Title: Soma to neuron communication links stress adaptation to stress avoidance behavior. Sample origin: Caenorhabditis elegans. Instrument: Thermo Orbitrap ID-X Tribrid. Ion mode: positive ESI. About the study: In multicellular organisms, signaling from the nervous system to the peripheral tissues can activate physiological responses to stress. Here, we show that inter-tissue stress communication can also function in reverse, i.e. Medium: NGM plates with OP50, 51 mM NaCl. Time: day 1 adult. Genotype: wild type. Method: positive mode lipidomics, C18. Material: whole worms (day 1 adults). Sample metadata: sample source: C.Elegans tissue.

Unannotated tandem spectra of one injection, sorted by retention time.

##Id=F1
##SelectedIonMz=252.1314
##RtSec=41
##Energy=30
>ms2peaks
51.0766/4
77.0544/4
89.0596/6
94.0379/3
102.1277/4
138.0668/4
252.1317/100
//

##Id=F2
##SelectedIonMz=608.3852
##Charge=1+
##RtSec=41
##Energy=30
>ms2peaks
89.0595/100
133.0858/79
162.9522/29
184.0734/74
582.2383/28
//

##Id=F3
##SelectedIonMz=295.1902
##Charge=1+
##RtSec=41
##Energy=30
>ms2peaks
97.0286/15
106.8839/13
133.0645/100
148.8600/15
158.1548/18
//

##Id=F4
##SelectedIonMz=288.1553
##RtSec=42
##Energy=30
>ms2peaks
60.0807/96
88.0752/46
102.1276/100
106.0863/62
107.8915/27
116.0697/32
128.0704/40
129.1067/28
157.0974/50
203.2372/41
222.1516/25
//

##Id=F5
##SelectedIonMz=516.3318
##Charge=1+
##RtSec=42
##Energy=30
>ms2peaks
100.1118/3
101.1070/2
102.1275/100
103.1227/5
//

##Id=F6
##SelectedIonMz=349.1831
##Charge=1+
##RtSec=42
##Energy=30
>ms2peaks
60.0807/5
349.1835/100
//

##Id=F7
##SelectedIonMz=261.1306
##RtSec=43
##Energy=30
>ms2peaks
96.9216/100
116.0696/72
176.1429/45
179.1178/63
181.1339/34
//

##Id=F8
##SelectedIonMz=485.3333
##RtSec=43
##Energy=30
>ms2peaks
55.0179/41
59.9036/27
60.0803/29
72.0810/30
102.0913/75
140.1442/42
146.1174/45
184.1693/67
225.1115/47
226.1171/35
272.1859/100
365.1123/27
427.1579/26
//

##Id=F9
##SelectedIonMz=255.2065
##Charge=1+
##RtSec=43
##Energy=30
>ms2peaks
104.9923/20
111.0448/11
154.1235/12
155.1181/18
156.1382/13
219.1796/10
237.1944/10
253.0238/11
255.2075/100
//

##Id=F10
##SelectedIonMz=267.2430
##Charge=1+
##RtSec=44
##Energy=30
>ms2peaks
59.0491/7
60.0806/11
62.9817/3
103.0751/6
136.0613/3
249.2310/4
267.2428/100
//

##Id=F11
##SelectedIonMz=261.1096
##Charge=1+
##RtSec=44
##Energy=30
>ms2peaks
96.9215/100
116.0700/15
176.1431/10
179.1175/12
232.2876/9
//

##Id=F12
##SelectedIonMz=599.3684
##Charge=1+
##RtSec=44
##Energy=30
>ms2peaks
140.1438/6
167.1544/6
185.1288/16
185.1645/100
//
